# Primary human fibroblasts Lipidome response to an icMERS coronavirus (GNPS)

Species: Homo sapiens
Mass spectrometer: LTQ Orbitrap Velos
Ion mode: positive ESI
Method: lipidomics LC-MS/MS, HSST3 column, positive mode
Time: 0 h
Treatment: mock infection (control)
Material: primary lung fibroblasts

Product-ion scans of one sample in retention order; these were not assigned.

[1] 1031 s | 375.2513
207.1360 2
259.1435 5
274.1669 9
291.1934 98
317.1728 2
318.1805 8
332.2322 3
375.2503 100

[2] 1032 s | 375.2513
217.1076 4
232.1296 3
259.1392 33
274.1766 74
275.0851 3
290.2798 3
291.2263 100
292.1563 7
301.2125 4
317.2390 17
318.2032 20
330.3323 3
331.2711 7
357.3199 8
358.2535 3

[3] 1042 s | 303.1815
121.1111 4
135.0965 21
137.1748 3
145.0858 3
149.1387 8
163.1940 10
165.2156 4
175.2224 3
183.1944 4
187.2078 3
201.2267 14
205.1993 7
207.2137 3
215.2087 6
219.2111 46
220.2320 14
229.2633 6
233.1661 12
243.2838 9
245.2547 8
247.2365 30
257.2237 26
259.3090 3
261.2120 6
267.2781 7
275.3339 9
285.3044 100
286.2989 3

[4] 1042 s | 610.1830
149.0442 16
167.0548 4
221.0833 25
225.0420 3
227.1993 2
239.0938 16
266.9978 3
281.0501 12
285.0086 28
299.0607 22
344.9744 5
355.0684 100
373.0790 2
400.9833 10
415.0349 10
418.9933 7
489.0545 2

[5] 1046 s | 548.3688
103.0386 100
104.0419 23
105.0426 12
120.9657 9
121.0644 10
122.0677 7
133.0850 4
147.0646 7
147.0798 3
148.0668 3
148.0835 2
164.0078 12
165.0904 15
166.0935 7
167.0967 2
209.1165 4
210.1203 3
211.1235 3
233.1890 8
234.1917 7
235.1169 3
235.1962 3
277.2152 11
278.2185 12
279.2211 11
385.2728 12
407.2543 14
505.2300 15

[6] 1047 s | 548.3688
165.0713 9
166.1134 6
167.1445 2
191.1253 4
209.0715 7
210.1070 7
235.0992 18
236.1641 14
237.1598 7
253.1552 5
254.1870 5
255.1212 3
277.2146 13
278.2426 17
279.1978 11
280.1172 4
281.2506 3
297.0904 3
321.3489 4
322.3145 11
323.2321 6
417.2744 34
418.2555 100
419.2369 85
436.3864 3
505.3050 22
530.3909 49
531.3705 66

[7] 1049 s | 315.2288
117.1357 4
141.1097 2
149.1237 20
161.1920 5
171.0556 3
175.2160 7
177.0672 2
187.2204 7
189.1723 4
191.2409 6
199.1755 7
211.1763 2
213.1716 2
214.2499 2
217.2445 5
221.2545 2
229.2714 3
245.2820 49
257.1347 6
259.2552 7
269.2244 18
270.2442 4
271.3353 7
273.2545 11
279.2182 23
297.2032 100
298.2851 22
299.2280 8

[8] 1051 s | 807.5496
103.0387 2
184.0724 2
255.2311 4
545.3594 3
563.3674 28
581.3798 5
591.3586 4
629.4157 2
647.4251 100
665.4348 26
675.4222 3
720.4578 9
731.4814 17
749.4927 14
807.5587 2

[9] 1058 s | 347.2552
151.0569 2
245.1762 4
277.1519 8
315.2448 100
319.2195 2
329.2361 10

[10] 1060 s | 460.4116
140.1535 10
271.1998 4
286.1509 6
299.2865 4
321.2913 32
339.2574 14
347.3887 6
348.3065 83
349.3436 6
375.2901 3
383.3576 4
387.4674 4
397.2784 4
399.3019 4
400.3969 8
401.2036 6
402.3846 8
403.2424 23
404.2472 100
405.1140 3
415.1600 4
417.2810 3
425.4703 13
428.3852 8
442.3095 51
443.3105 52
444.3004 3
445.3461 19

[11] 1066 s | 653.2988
541.2657 17
579.3491 10
581.4376 3
597.3631 100
598.3046 3
635.4164 20
644.5707 3

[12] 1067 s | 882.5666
184.1757 5
216.1590 5
298.2007 20
363.2137 5
367.4175 3
385.3202 11
416.3387 4
467.4228 23
499.3814 32
570.3940 6
581.4470 100
582.1801 4
585.5090 7
610.5903 2
668.5361 26
742.6545 4
750.6395 33
782.5704 57
795.6676 9
821.7113 2
864.7887 4
865.6912 27

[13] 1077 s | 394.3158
205.1109 3
291.2572 3
310.2914 3
376.4245 22
377.3066 100

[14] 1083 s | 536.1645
147.0650 3
149.0442 63
167.0548 20
221.0832 9
223.0625 9
225.0418 7
239.0928 7
281.0501 59
299.0607 100
326.9642 7
341.0164 8
344.9749 32
355.0681 3
359.0269 14
415.0350 20

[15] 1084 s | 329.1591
98.9838 82
109.1007 5
115.0858 9
123.1165 5
135.0797 8
137.0562 4
149.0590 18
149.0953 5
163.1105 5
174.9911 15
176.9894 5
183.0614 7
187.1108 100
189.1586 5
191.1058 13
197.0792 5
207.1012 5
227.1418 10
245.1510 5
255.1192 10
268.2621 63
269.1885 24
273.1438 5
283.2040 6
287.1605 5
311.1626 12
311.1982 11
311.2383 6

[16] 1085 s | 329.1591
157.1290 6
175.0993 5
187.1180 42
191.2445 6
197.2380 5
206.2544 4
207.2177 6
213.0795 18
217.0566 21
227.2735 4
231.2166 7
239.2532 6
241.2285 7
245.2825 4
251.0420 25
251.9671 4
253.0272 38
255.1568 9
267.3013 5
269.2090 47
273.0999 79
283.2513 8
287.3015 11
293.3290 11
297.2848 15
301.3474 9
311.2095 100
312.2784 13

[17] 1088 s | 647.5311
140.1089 3
396.2516 4
460.5483 5
507.8371 2
508.4564 68
526.5685 10
534.5106 3
535.4450 100
536.4604 4
538.8915 2
546.7664 4
547.5513 14
562.2667 3
563.3732 2
587.4270 3
600.5957 38
629.5049 14
630.4900 4

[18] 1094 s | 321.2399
109.1224 8
119.0650 4
137.1673 6
149.1142 15
151.1658 13
153.1747 4
163.1850 4
177.2183 3
179.1717 6
181.0330 4
183.1070 3
195.1747 11
209.1832 11
211.0599 9
233.2619 5
237.0907 4
245.2599 7
247.3122 4
251.1165 9
261.2196 5
263.2920 9
265.2698 7
275.2313 7
279.1885 7
285.2880 15
289.3376 5
303.2466 100
304.2604 4

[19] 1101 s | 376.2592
113.1235 5
222.2473 7
236.2828 7
246.0907 5
292.3105 7
293.2083 23
302.3234 12
316.3197 11
318.3784 10
320.3316 7
330.3558 6
331.3811 6
333.7043 5
341.1675 21
344.3533 7
358.2950 100
359.2335 50
367.8346 6

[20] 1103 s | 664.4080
156.9669 26
229.1615 3
271.0576 25
385.1599 3
524.4688 2
551.4549 7
552.4100 4
573.3558 3
607.6719 2
608.4808 14
614.0603 6
615.3839 100
616.3912 2
631.6225 2
646.5459 2
647.5556 8

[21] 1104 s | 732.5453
97.1008 5
99.1167 3
111.1163 4
113.1319 2
117.0906 14
131.0697 6
133.0854 100
135.1011 2
169.1945 3
175.0956 3
177.1113 28
184.0725 39
221.1373 4
257.2461 3

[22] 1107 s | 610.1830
149.0443 16
167.0548 4
221.0834 25
225.0421 3
239.0939 15
266.9980 4
281.0503 13
285.0088 27
299.0609 21
344.9752 5
355.0686 100
373.0796 2
400.9836 11
415.0351 10
418.9940 8
489.0530 2

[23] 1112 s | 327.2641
123.0892 2
127.1632 4
136.0817 2
140.1416 3
151.0721 6
169.1152 100
169.8756 3
177.1679 3
205.1100 7
214.2591 15
225.1680 7
251.0346 22
253.2604 5
265.2141 2
267.1828 11
271.2775 4
281.2288 4
285.2778 4
291.2514 6
295.3026 3
299.3158 4
309.2448 28
310.2096 8

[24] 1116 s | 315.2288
117.0883 21
121.0730 13
133.0486 26
149.0389 14
165.0811 40
175.1901 6
177.1664 14
187.2059 8
191.2463 9
203.2087 12
209.1309 42
215.1891 8
221.2047 7
227.2007 21
231.2665 9
233.2960 27
241.2455 20
245.2489 14
253.2590 13
255.2781 13
259.2253 26
269.2926 22
273.2901 11
279.2613 18
283.2172 7
287.3115 13
297.2918 100
298.1904 15

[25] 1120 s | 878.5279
229.1455 6
269.9163 4
271.0721 92
289.1985 3
343.2458 7
384.2402 7
385.2484 25
403.2805 8
441.3472 3
457.3405 3
497.9236 5
499.1140 14
571.4388 6
613.3425 18
631.4897 3
693.5641 10
727.5762 8
729.5859 7
745.4116 3
788.7408 3
791.6583 9
801.6631 7
815.5188 8
820.6748 4
840.8992 3
843.4116 100
860.7512 12
861.7191 23

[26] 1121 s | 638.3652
151.0130 25
165.0751 7
195.0358 11
209.0124 13
210.9593 3
233.2021 5
235.1590 5
239.0111 7
253.1691 6
255.2794 3
277.1775 38
283.0194 34
297.1801 6
321.2047 24
327.1246 14
365.3453 3
371.1562 4
409.3460 3
509.2561 100
510.2113 3
570.4760 4
578.6070 3
580.5435 5
582.4019 3
603.5900 3
620.4022 18
621.4154 71
629.5099 7

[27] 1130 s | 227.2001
123.1384 6
129.1398 2
133.1042 5
139.1437 8
151.1597 8
153.1176 5
155.1481 2
164.0147 3
165.1334 24
167.2092 5
169.1768 35
171.1559 8
183.1844 4
185.2142 4
191.1982 45
192.1171 3
195.0605 3
209.2142 100
222.2055 3
225.1883 3

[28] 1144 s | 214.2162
114.0995 4
142.1477 2
144.1615 3
152.0578 4
158.0156 100
161.1312 10
170.0790 3
172.1818 4
178.1587 4
179.0757 22
196.1532 30
197.1622 46
198.0138 3

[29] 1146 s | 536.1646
147.0650 3
149.0443 51
167.0549 15
221.0835 10
223.0628 10
225.0419 4
239.0934 6
281.0503 57
299.0609 100
326.9647 6
341.0166 8
344.9751 23
355.0691 3
359.0274 15
415.0352 41

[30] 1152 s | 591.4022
462.2842 2
478.5224 4
479.5159 5
517.4417 2
530.5255 3
531.3946 4
533.3463 100
535.4358 3
545.5842 3
555.5286 2
559.3029 3
573.3843 15
574.4293 45
575.4967 3
582.9834 4

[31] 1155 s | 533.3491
163.9508 4
341.2728 8
361.3945 5
390.4771 7
392.4149 32
403.3895 12
409.1837 9
421.4373 17
428.5220 5
443.1266 5
445.3529 11
450.9734 11
457.4144 7
459.4067 8
469.5216 5
471.4766 6
472.3952 6
473.4599 30
475.4388 21
477.4433 22
487.3836 10
497.5363 23
498.4557 12
501.3438 10
505.3250 5
515.4288 100
516.4890 68
524.7427 13

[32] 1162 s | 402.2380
236.2800 5
283.2584 5
318.2133 100
325.1971 4
343.3212 4
346.3762 4
357.3475 4
366.4479 8
373.4518 5
374.3707 6
383.3627 13
384.4287 48
385.3241 36

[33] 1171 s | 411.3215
149.1338 10
163.1271 5
222.2229 7
223.2405 4
235.2372 7
243.2571 4
253.3094 16
261.3295 4
277.2790 4
281.2814 9
289.2333 32
299.3275 15
323.0274 9
335.3449 5
348.3550 6
351.3557 11
353.3481 7
355.2808 17
365.4464 9
367.3161 7
369.0941 13
375.4492 14
379.3645 22
383.3692 8
392.6885 12
393.3615 100
394.3502 16
402.7262 7

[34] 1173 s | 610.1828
149.0443 20
167.0548 6
221.0833 28
225.0419 3
239.0939 19
266.9979 5
281.0502 14
285.0086 38
299.0607 24
344.9749 6
355.0685 100
400.9831 13
415.0348 10
418.9938 10

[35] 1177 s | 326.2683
95.0853 3
97.1010 2
109.1008 2
284.2937 68
298.3094 100

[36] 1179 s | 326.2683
183.1135 100
183.8765 7
284.3389 19
291.2928 5
298.3508 39
308.3197 22
309.2994 22

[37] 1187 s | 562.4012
235.0002 8
281.2423 8
282.2851 6
291.1939 5
292.1390 5
293.2961 6
336.3225 8
417.2387 5
418.3300 13
419.3749 17
432.2703 5
433.4038 13
449.2381 5
450.4673 13
454.7636 7
475.3545 8
481.6696 7
486.3352 8
496.0737 15
501.7952 5
504.4521 11
526.5400 10
527.3915 13
530.4770 11
544.4118 69
545.4764 98
553.5867 100
554.6105 10

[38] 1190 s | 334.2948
83.0681 10
95.0902 5
97.1152 5
99.1204 4
109.0774 5
111.1190 5
113.0263 34
125.1310 3
130.9950 100
139.1044 3
149.1173 3
155.1328 3
163.1403 3
171.1330 3
177.0755 4
211.2073 8
212.2432 6
224.2756 3
233.1679 5
234.0006 3
274.2469 4
278.2881 5
288.2870 3
296.3279 10
298.2841 2
299.3181 4
316.3022 33
317.2316 20

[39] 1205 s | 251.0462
109.1470 5
111.1265 4
117.1570 3
121.0818 4
123.0874 12
124.9036 3
135.0530 7
137.1276 10
139.1026 3
149.1732 8
152.1243 3
163.1573 5
167.1303 4
175.0963 10
177.1724 6
181.0697 4
187.1828 3
191.1659 12
193.1090 11
194.2363 5
195.2269 7
205.2051 9
209.2019 12
215.1646 10
223.2054 5
232.1765 5
233.1401 100
234.2082 4

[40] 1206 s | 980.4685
227.0382 15
309.2679 3
493.3114 100
494.2927 2
503.3385 4
511.2679 35
737.4716 7
777.4795 83
781.6213 9
795.4211 52
921.3859 2
961.1814 3
962.6927 11
963.6460 17

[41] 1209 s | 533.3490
255.2671 76
341.3444 8
358.3453 8
373.4410 12
374.2398 9
391.3566 13
399.2167 8
403.4550 14
419.9650 11
421.3008 32
443.0861 8
444.7809 9
457.3061 8
473.4813 29
475.4742 27
477.2798 97
488.2466 11
489.5623 17
490.4243 11
497.5208 21
501.5193 18
514.5982 22
515.5110 100
516.4387 36
517.4929 8
521.5684 12
523.7617 12
524.8770 85

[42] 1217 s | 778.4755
156.9598 54
229.1271 16
231.1253 3
271.0506 90
289.2472 3
313.3024 5
343.2849 4
345.0843 4
385.0901 12
399.2677 3
403.2964 4
457.3801 6
459.4404 3
499.3924 7
501.3703 4
511.4282 21
569.5715 6
571.5430 3
573.4547 5
587.6412 3
593.7509 9
613.1746 4
615.4391 8
687.4766 11
728.6876 14
729.5090 100
760.7723 14
761.6890 44

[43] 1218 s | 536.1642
147.0650 3
149.0442 50
167.0548 14
221.0833 11
223.0627 10
225.0417 4
239.0938 7
281.0501 60
299.0607 100
326.9646 5
341.0168 9
344.9749 20
355.0684 2
359.0270 16
415.0349 44
503.1055 3

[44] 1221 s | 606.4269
184.0729 19
265.2860 26
266.2463 9
267.2633 14
268.2506 7
321.3193 11
381.3452 12
463.3377 11
465.4589 10
466.4353 19
476.4775 8
492.4105 24
493.4700 100
494.4441 51
521.3458 14
531.7285 8
532.6455 10
545.9731 9
546.5912 14
548.4781 20
551.3691 13
560.4912 8
570.4547 15
574.5170 15
588.5303 69
589.4957 25
594.7622 16
598.1013 23

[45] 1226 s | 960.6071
255.1795 100
269.2061 4
387.4038 2
515.3712 2
559.5736 2
767.4365 2
891.7512 2
943.0173 12
943.7155 32

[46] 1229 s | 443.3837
237.1375 8
255.1460 6
258.2041 5
265.1960 24
267.2987 5
281.2746 9
299.2479 20
300.2057 9
311.2653 6
327.3133 5
342.3236 6
355.2716 8
357.2634 5
358.4193 6
359.2648 8
361.2098 6
369.3247 11
380.4161 7
383.3126 18
385.3048 17
387.2358 13
397.3428 10
398.4124 7
399.3330 13
405.3603 9
411.3091 15
425.3655 100
426.3505 34

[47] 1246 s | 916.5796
99.0439 2
103.0387 40
111.0437 4
133.0854 5
147.0645 3
155.0697 3
199.1318 3
255.2308 100
269.2465 15

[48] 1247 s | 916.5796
255.2067 92
269.2995 9
299.1940 3
387.4279 5
515.3613 2
723.5748 2
739.7557 3
829.7605 3
847.5994 3
856.6349 2
858.5393 3
881.5326 2
898.0753 3
899.6167 100

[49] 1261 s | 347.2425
109.1285 3
165.1499 3
177.1591 2
179.1258 4
191.1097 3
193.1423 7
217.2149 2
221.0997 3
225.2478 9
231.2729 3
233.1493 3
235.0692 21
249.2806 3
259.2361 2
263.2370 2
289.2785 4
291.1447 100
301.2430 4
303.2128 3
305.2825 3
311.2925 5
312.2539 2
315.3036 3
319.2740 2
329.2345 64
330.3056 5

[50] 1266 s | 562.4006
231.2417 6
309.3071 5
432.4975 11
433.4663 12
449.3967 6
450.3993 15
455.0469 9
475.3277 15
485.3338 6
486.4821 5
499.4931 11
502.5726 11
503.4400 18
504.5096 19
516.4979 8
517.5406 8
518.4125 6
526.6779 7
527.4943 16
530.4921 11
533.7725 6
543.8370 31
544.6711 100
545.4547 61
546.7695 7
550.8146 24
553.4723 9
554.0756 11

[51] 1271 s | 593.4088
321.2224 2
357.3273 2
463.4127 3
471.2940 2
517.4417 5
529.5486 2
533.4698 10
534.5197 18
535.4275 100
537.3569 3
538.1162 3
558.4235 2
561.6151 5
575.4132 23
576.5138 19
582.2548 2
585.0253 33
